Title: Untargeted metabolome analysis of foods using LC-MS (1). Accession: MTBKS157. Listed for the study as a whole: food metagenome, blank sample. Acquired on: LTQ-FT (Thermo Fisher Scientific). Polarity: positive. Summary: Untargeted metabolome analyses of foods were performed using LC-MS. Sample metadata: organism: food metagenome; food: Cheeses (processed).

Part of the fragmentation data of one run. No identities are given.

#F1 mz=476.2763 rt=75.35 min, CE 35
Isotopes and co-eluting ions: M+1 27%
m/z 458.1899 <100>, 335.3714 <58>, 415.1925 <11>

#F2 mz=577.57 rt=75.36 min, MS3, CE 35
m/z 265.1111 <100>, 285.2524 <82>, 195.1217 <77>, 339.5462 <39>, 321.4296 <36>, 457.0102 <18>

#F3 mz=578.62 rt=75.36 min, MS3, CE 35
m/z 490.8452 <100>, 238.3592 <51>, 266.4285 <49>, 237.3166 <44>, 239.1066 <38>, 265.5103 <31>, 240.1566 <20>, 264.8798 <19>, 248.1798 <17>, 471.2725 <15>

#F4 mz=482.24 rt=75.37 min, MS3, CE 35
m/z 439.3018 <100>, 285.1779 <88>, 328.3037 <72>, 267.3507 <48>, 196.7964 <37>, 157.0484 <20>, 265.1122 <18>, 266.7399 <18>, 154.9256 <17>, 218.8578 <16>, 215.3440 <16>, 314.8074 <15>, 205.0504 <13>, 231.0615 <7>, 217.2971 <6>, 359.3500 <6>, 171.2831 <6>, 305.9374 <5>

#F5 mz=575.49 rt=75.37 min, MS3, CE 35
m/z 339.2533 <100>, 265.4118 <64>, 313.2830 <39>, 247.3476 <29>, 215.1637 <23>, 489.7502 <18>, 337.4893 <11>, 150.2763 <11>, 237.4628 <8>, 238.9666 <6>

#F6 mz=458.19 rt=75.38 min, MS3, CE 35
m/z 415.3510 <100>, 261.2882 <46>, 335.3466 <13>, 243.1622 <11>, 214.9665 <6>, 304.4764 <5>

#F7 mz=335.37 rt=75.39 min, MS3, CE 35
m/z 317.1789 <100>, 157.1534 <93>, 230.6999 <59>, 177.0487 <55>, 275.0623 <52>, 159.0205 <43>, 109.1191 <42>, 179.1813 <35>, 173.2218 <34>, 121.2484 <34>, 243.3325 <31>, 163.0171 <31>, 105.0586 <30>, 136.6135 <25>, 149.2616 <23>, 217.5096 <19>, 166.7897 <19>, 225.8791 <17>, 131.2122 <15>, 195.2862 <14>

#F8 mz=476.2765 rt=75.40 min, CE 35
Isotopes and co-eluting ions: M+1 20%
m/z 458.2004 <100>, 335.3357 <57>, 415.2834 <7>

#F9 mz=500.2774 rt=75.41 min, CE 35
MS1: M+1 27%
m/z 482.2119 <100>, 359.3192 <42>, 285.2075 <6>, 439.1443 <5>

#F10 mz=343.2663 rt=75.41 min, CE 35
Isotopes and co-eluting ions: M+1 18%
m/z 325.2881 <100>, 307.3805 <5>

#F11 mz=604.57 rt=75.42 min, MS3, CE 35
m/z 336.8511 <100>, 530.4704 <90>, 265.3196 <86>, 339.5374 <81>, 208.4514 <63>, 340.3550 <41>, 535.0385 <39>, 190.8353 <19>, 266.2532 <16>, 556.6133 <15>

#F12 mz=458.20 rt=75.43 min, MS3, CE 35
m/z 415.3173 <100>, 261.2897 <31>, 243.3083 <30>, 304.2230 <22>, 414.2107 <7>, 440.3754 <7>, 154.9366 <5>, 275.3546 <4>, 186.8719 <4>

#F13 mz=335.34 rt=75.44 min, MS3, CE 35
m/z 172.8291 <100>, 146.8947 <39>, 261.1262 <36>, 135.2807 <32>, 116.1124 <22>, 105.0004 <22>, 299.4463 <21>, 157.3176 <20>, 161.2374 <18>, 243.2658 <18>, 225.3618 <17>, 119.0332 <14>, 259.6952 <12>, 163.4030 <12>, 189.2755 <12>, 117.1013 <12>, 233.3167 <11>, 148.9985 <11>, 159.0838 <10>, 195.0496 <10>, 275.4282 <8>, 291.3640 <7>

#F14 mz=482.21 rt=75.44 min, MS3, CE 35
m/z 439.2455 <100>, 285.2607 <68>, 267.2764 <60>, 159.0965 <30>, 328.3350 <26>, 359.2931 <18>, 201.1112 <14>, 317.9196 <14>, 276.9657 <13>, 229.2843 <12>, 211.2955 <11>, 330.1016 <10>, 386.8270 <10>, 208.9922 <9>, 157.1103 <9>, 185.1986 <7>, 199.0686 <7>, 343.1807 <6>, 357.0795 <6>, 225.0242 <5>, 255.2050 <5>, 155.0910 <5>

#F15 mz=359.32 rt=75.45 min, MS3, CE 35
m/z 267.2298 <100>, 185.1234 <49>, 159.1990 <39>, 160.9651 <35>, 171.0898 <29>, 197.2263 <28>, 249.2174 <23>, 213.0037 <21>, 130.9782 <20>, 127.2488 <20>, 201.1154 <19>, 295.5476 <17>, 196.2610 <16>, 145.3494 <15>, 224.9467 <14>, 205.7526 <14>, 285.3695 <14>, 215.2715 <14>, 123.0900 <10>, 129.0981 <10>, 104.8220 <10>, 172.9936 <8>

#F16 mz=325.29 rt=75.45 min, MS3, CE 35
m/z 307.2864 <100>, 247.1764 <35>, 225.2436 <8>, 140.9807 <8>, 169.0428 <7>, 211.2083 <6>, 156.9956 <6>, 183.1422 <5>, 249.3170 <5>, 184.7909 <5>, 165.1144 <5>, 109.0942 <5>

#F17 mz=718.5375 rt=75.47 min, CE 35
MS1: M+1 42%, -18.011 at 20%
m/z 577.5193 <100>

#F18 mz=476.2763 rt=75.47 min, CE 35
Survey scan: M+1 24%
m/z 458.2110 <100>, 335.3128 <50>, 415.2484 <7>

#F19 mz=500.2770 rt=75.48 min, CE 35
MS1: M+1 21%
m/z 482.1990 <100>, 359.3471 <51>, 439.3443 <7>, 285.3064 <6>, 267.2539 <5>

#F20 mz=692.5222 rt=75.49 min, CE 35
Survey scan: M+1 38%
m/z 551.6473 <100>, 550.8945 <12>

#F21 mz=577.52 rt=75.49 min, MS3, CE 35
m/z 265.3179 <100>, 177.2136 <19>, 503.5999 <13>, 306.9890 <9>, 267.1507 <9>, 179.4112 <9>, 321.2821 <8>, 238.9125 <7>, 247.2823 <6>, 323.1071 <5>, 296.3396 <5>, 340.5825 <4>

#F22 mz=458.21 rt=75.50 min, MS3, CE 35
m/z 415.3289 <100>, 243.2475 <41>, 261.2792 <26>, 440.5099 <12>, 154.9374 <5>, 335.1761 <5>, 158.9887 <4>

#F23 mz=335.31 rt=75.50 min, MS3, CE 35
m/z 317.3960 <100>, 173.0723 <79>, 243.2411 <64>, 225.2561 <45>, 160.9807 <38>, 261.3230 <35>, 118.9809 <29>, 108.9658 <28>, 175.1436 <27>, 159.0897 <24>, 135.0582 <23>, 199.1889 <23>, 171.0892 <20>, 147.0950 <19>, 121.1153 <19>, 233.2741 <18>, 276.1102 <18>, 277.3609 <17>, 143.1612 <14>, 223.3682 <14>, 217.4453 <14>, 125.1174 <13>

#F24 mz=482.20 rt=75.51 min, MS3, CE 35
m/z 285.1953 <100>, 439.1696 <50>, 266.9048 <29>, 328.4283 <20>, 201.2221 <15>, 257.3551 <14>, 157.0970 <14>, 211.1483 <12>, 215.1597 <11>, 269.2138 <11>, 177.1257 <10>, 175.1984 <10>, 359.2419 <9>, 185.0922 <9>, 187.0271 <7>, 439.7804 <7>, 169.0574 <7>, 226.8997 <6>, 406.3999 <6>, 331.2850 <6>, 318.2514 <6>, 267.6645 <6>

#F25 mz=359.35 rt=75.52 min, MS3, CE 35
m/z 116.9423 <100>, 148.9944 <84>, 267.5803 <68>, 243.3001 <39>, 201.4098 <31>, 127.2795 <29>, 142.0919 <24>, 160.8731 <19>

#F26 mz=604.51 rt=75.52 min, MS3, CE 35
m/z 265.2745 <100>, 266.3683 <50>, 322.2599 <48>, 247.3337 <44>, 248.0082 <26>, 339.4838 <13>, 180.9549 <13>, 191.0950 <11>, 398.4697 <5>, 414.1719 <5>, 340.3764 <5>

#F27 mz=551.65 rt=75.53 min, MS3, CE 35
m/z 239.1550 <100>, 295.4966 <83>, 237.0389 <55>, 519.2265 <37>, 257.2099 <29>

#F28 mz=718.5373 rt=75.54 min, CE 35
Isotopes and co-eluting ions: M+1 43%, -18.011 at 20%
m/z 577.5593 <100>, 576.6164 <10>

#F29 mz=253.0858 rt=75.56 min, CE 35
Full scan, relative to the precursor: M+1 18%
m/z 150.9734 <100>, 235.1756 <57>, 237.8934 <39>, 217.1117 <22>, 210.8581 <11>, 225.1595 <11>, 129.0928 <10>, 179.0866 <8>, 167.1281 <6>, 238.9630 <6>, 197.1957 <6>, 110.9325 <5>, 189.0633 <5>, 207.1572 <5>, 177.0040 <4>

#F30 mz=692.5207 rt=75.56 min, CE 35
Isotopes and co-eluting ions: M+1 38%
m/z 551.5223 <100>, 550.2777 <6>

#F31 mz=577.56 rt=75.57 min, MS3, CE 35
m/z 265.3075 <100>, 237.2557 <18>, 503.5707 <18>, 238.9704 <17>, 321.1618 <7>, 293.3240 <7>, 219.3964 <6>, 568.0106 <6>, 247.3265 <5>, 220.9119 <5>, 297.3533 <4>

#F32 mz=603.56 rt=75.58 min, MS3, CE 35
m/z 265.3721 <100>, 529.7211 <37>, 321.4255 <27>, 247.1651 <14>, 371.2750 <10>, 547.5155 <9>, 337.3632 <7>, 279.4211 <6>, 339.4514 <5>

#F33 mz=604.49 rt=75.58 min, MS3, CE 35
m/z 266.3403 <100>, 265.2049 <98>, 339.2271 <41>, 530.5007 <39>, 321.7833 <22>, 245.5762 <16>, 247.2564 <14>, 208.9646 <9>, 303.3778 <8>, 254.1135 <7>, 215.0376 <6>, 177.1193 <5>, 272.2531 <4>

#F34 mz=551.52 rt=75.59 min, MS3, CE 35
m/z 239.1797 <100>, 295.4111 <41>, 210.7953 <24>, 476.2430 <11>, 266.6973 <9>, 267.4023 <8>

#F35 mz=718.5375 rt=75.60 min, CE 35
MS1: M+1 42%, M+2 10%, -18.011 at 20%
m/z 577.6564 <100>, 576.8556 <11>

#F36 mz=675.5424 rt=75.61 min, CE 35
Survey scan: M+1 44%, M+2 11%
m/z 657.4239 <100>, 583.1000 <31>, 610.3068 <19>, 407.0624 <17>, 640.1628 <14>, 486.8990 <12>, 397.4188 <9>, 440.0221 <8>, 639.2646 <8>, 253.7283 <8>, 271.2601 <8>, 308.1106 <7>, 575.4656 <7>, 524.9427 <7>, 570.2477 <6>, 489.5620 <5>, 598.1927 <5>, 300.1220 <5>

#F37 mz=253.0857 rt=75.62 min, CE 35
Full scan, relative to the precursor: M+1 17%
m/z 151.0578 <100>, 235.0843 <59>, 237.9877 <41>, 225.0405 <15>, 197.1021 <13>, 217.1369 <10>, 239.2352 <9>, 179.0573 <9>, 155.1410 <7>, 165.1203 <6>, 230.2819 <5>, 123.0496 <5>

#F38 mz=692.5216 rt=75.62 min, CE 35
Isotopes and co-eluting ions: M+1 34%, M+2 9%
m/z 551.6099 <100>, 550.4420 <9>

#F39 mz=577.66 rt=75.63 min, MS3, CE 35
m/z 265.2845 <100>, 239.0329 <35>, 321.3321 <18>, 503.4794 <9>, 247.2147 <8>, 559.8123 <4>, 295.0420 <4>

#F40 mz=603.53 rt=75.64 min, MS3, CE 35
m/z 265.3372 <100>, 247.2984 <39>, 529.7210 <23>, 321.3434 <21>, 339.6686 <10>, 417.3595 <9>, 177.1873 <5>, 178.9264 <5>

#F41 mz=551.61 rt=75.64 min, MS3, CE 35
m/z 238.9899 <100>, 325.3348 <20>, 313.2569 <11>, 211.2063 <11>, 257.2175 <11>, 526.4526 <9>, 237.0531 <9>, 295.4749 <8>, 221.2935 <6>, 285.1072 <5>, 193.0199 <5>, 266.8970 <5>

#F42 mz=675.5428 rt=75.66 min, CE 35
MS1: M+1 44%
m/z 657.6083 <100>, 617.7228 <17>, 667.0287 <13>, 616.5754 <8>, 533.2480 <7>, 339.3373 <7>, 615.9027 <7>, 639.5030 <7>, 283.1313 <6>, 640.6238 <6>, 618.4554 <6>, 423.4943 <5>, 654.3389 <5>, 414.8073 <4>, 501.0729 <4>

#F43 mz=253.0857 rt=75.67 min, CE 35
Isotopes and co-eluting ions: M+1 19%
m/z 151.0221 <100>, 235.0863 <95>, 238.1984 <46>, 210.8603 <18>, 128.9533 <13>, 207.1255 <13>, 169.1385 <10>, 152.0534 <10>, 217.1951 <9>, 139.0295 <8>, 179.2276 <6>, 129.9806 <6>, 235.9609 <5>, 95.0374 <4>, 134.8476 <4>, 162.0733 <4>, 127.0435 <4>

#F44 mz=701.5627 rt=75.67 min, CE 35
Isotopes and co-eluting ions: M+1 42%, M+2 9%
m/z 364.3193 <100>, 365.2961 <21>, 683.4615 <20>, 524.1785 <12>, 684.2867 <8>, 532.6913 <6>, 569.5389 <6>, 379.8998 <5>

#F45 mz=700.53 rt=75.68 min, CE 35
m/z 364.3580 <100>, 337.3182 <23>, 682.5461 <10>, 266.2919 <8>

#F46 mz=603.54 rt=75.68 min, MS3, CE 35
m/z 265.2892 <100>, 247.3340 <31>, 529.6635 <20>, 321.4426 <16>, 339.3664 <14>, 552.7985 <13>, 319.4411 <12>, 191.1718 <8>, 215.5038 <6>, 303.4594 <5>, 205.4563 <5>, 547.6199 <4>

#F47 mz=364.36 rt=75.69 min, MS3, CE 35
m/z 266.3936 <100>

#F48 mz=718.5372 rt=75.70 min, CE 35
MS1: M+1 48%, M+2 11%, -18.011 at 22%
m/z 577.5587 <100>, 578.6461 <87>

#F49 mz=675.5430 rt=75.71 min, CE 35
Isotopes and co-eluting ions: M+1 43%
m/z 657.3315 <100>, 658.0822 <86>, 576.1771 <38>, 666.8289 <36>, 629.5060 <26>, 470.7242 <25>, 590.4625 <21>, 616.7853 <16>, 336.8405 <14>, 643.3351 <14>, 395.2076 <13>, 547.2719 <13>, 520.7913 <11>, 595.2676 <11>, 640.2883 <10>, 513.3298 <9>, 475.1274 <9>, 631.3513 <8>, 663.1643 <8>, 385.2425 <7>, 614.4018 <7>, 290.1679 <7>

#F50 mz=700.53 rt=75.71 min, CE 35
m/z 364.3740 <100>, 337.2888 <26>, 682.7160 <13>, 670.3925 <5>, 460.1296 <5>

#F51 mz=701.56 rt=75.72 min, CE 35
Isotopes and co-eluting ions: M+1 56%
m/z 364.2969 <100>, 365.3040 <46>, 337.3304 <29>, 683.5626 <16>, 267.2208 <15>, 266.2815 <12>, 338.3956 <12>, 684.2430 <9>, 682.1627 <7>, 362.9398 <7>, 655.1090 <6>, 419.4592 <4>, 680.5519 <4>

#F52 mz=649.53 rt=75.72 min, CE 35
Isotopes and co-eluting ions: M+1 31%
m/z 184.0164 <100>, 631.5012 <31>, 577.2952 <16>, 595.1309 <12>, 350.2157 <9>, 630.4698 <8>, 551.0018 <8>, 569.1895 <7>, 460.8952 <7>, 440.1218 <7>, 603.2706 <7>, 599.2745 <6>, 464.8974 <6>, 607.0822 <4>, 546.0129 <4>

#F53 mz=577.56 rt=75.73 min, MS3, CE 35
m/z 265.2768 <100>, 247.3526 <77>, 239.0282 <73>, 503.5652 <15>, 405.8547 <14>, 237.3415 <13>, 339.1207 <11>, 221.3744 <10>, 313.1127 <9>, 297.1766 <8>, 521.6594 <8>, 291.4288 <5>

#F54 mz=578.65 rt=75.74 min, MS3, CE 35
m/z 265.3289 <100>, 266.3088 <87>, 321.2772 <64>, 247.2314 <47>, 238.7521 <43>, 502.2877 <38>, 336.5165 <35>, 503.6893 <28>, 240.2214 <23>, 416.9832 <21>, 504.7153 <21>, 348.3836 <20>, 297.8611 <16>, 221.6257 <13>, 249.2785 <12>, 325.4017 <12>, 178.2920 <11>, 219.1784 <8>, 166.3936 <7>, 304.0148 <7>, 201.0553 <7>, 248.1234 <6>

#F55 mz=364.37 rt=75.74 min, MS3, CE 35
m/z 266.2889 <100>

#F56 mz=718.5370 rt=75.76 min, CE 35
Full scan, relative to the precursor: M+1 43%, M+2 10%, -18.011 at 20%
m/z 578.5821 <100>, 577.6269 <87>

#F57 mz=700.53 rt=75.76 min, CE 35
m/z 364.2863 <100>, 337.2836 <22>, 682.6000 <13>

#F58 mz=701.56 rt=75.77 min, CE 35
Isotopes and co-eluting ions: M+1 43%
m/z 364.3354 <100>, 365.4514 <38>, 683.7897 <22>, 337.2038 <16>, 338.2892 <10>, 682.6183 <9>, 267.2719 <4>

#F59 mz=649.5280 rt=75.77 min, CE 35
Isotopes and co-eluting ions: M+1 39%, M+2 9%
m/z 184.0647 <100>, 631.4604 <28>, 637.3443 <16>, 624.4371 <12>, 600.7134 <11>, 571.9922 <9>, 365.0640 <9>, 603.0573 <8>, 590.6271 <8>, 591.5544 <7>, 241.1521 <5>, 550.5362 <5>, 499.5610 <4>

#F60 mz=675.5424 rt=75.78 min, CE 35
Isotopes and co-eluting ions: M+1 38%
m/z 598.7579 <100>, 341.1997 <51>, 657.7576 <50>, 417.2623 <39>, 643.8701 <35>, 266.2999 <34>, 256.2755 <33>, 515.4341 <32>, 589.7864 <23>

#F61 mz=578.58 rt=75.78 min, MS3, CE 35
m/z 240.1581 <100>, 239.0539 <66>, 265.3818 <63>, 266.3108 <48>, 565.4302 <45>, 221.3595 <40>, 264.1594 <21>, 439.2711 <18>, 176.8521 <9>

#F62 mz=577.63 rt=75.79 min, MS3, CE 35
m/z 265.3393 <100>, 239.3157 <71>, 321.5930 <16>, 247.2796 <15>, 176.8248 <13>, 295.3126 <9>, 297.2911 <9>, 237.2778 <9>, 220.8870 <8>, 313.1591 <8>, 303.5092 <7>, 363.8533 <6>, 391.4603 <6>, 205.1241 <6>

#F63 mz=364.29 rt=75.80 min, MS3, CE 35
m/z 266.3988 <100>
